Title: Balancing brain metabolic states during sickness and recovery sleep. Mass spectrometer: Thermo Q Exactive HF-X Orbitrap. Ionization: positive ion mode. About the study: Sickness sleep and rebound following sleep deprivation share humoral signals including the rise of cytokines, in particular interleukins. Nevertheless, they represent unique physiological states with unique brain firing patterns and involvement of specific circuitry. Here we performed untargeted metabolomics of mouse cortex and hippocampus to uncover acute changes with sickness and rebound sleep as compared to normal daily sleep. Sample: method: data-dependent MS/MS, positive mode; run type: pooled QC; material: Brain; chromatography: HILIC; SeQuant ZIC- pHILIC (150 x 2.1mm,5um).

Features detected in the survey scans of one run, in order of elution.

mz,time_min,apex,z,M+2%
397.9924,15.41,9.9e5,-,-
86.0599,15.42,1.3e6,-,-
70.0651,15.44,2.0e6,-,-
130.0498,15.46,2.8e6,-,-
352.9244,15.46,4.3e5,-,-
114.0661,15.48,5.1e6,-,-
104.0705,15.48,2.8e6,-,-
87.0916,15.48,2.8e6,-,-
86.0599,15.48,1.7e6,-,-
98.9841,15.48,1.2e6,-,-
176.9757,15.48,8.5e5,-,-
212.1009,15.48,3.7e5,-,-
136.0215,15.49,1.7e6,-,-
352.9475,15.49,3.5e5,-,-
149.0232,15.51,7.7e6,-,-
124.0967,15.51,2.9e6,-,-
130.0498,15.51,2.5e6,-,-
135.1014,15.52,6.4e6,-,-
254.9481,15.52,4.7e5,-,-
411.9172,15.53,4.0e5,-,-
176.9897,15.55,7.0e5,-,-
118.0861,15.56,6.1e6,-,-
114.0661,15.56,3.7e6,-,-
114.0661,15.58,4.2e6,-,-
222.0289,15.58,2.5e6,-,-
214.9269,15.58,4.4e5,-,-
72.0807,15.59,2.7e6,-,-
197.0330,15.59,4.4e5,-,-
115.1229,15.61,2.9e6,-,-
573.9561,15.61,3.6e5,-,-
118.0861,15.62,7.0e6,-,-
217.9976,15.64,5.0e6,-,-
182.1651,15.64,3.4e6,-,-
284.1964,15.64,7.9e5,-,-
167.1542,15.65,2.5e6,-,-
176.9669,15.65,8.0e5,-,-
72.0807,15.67,2.8e6,-,-
70.0651,15.67,1.9e6,-,-
87.0916,15.68,2.2e6,-,-
574.8258,15.69,4.5e5,-,-
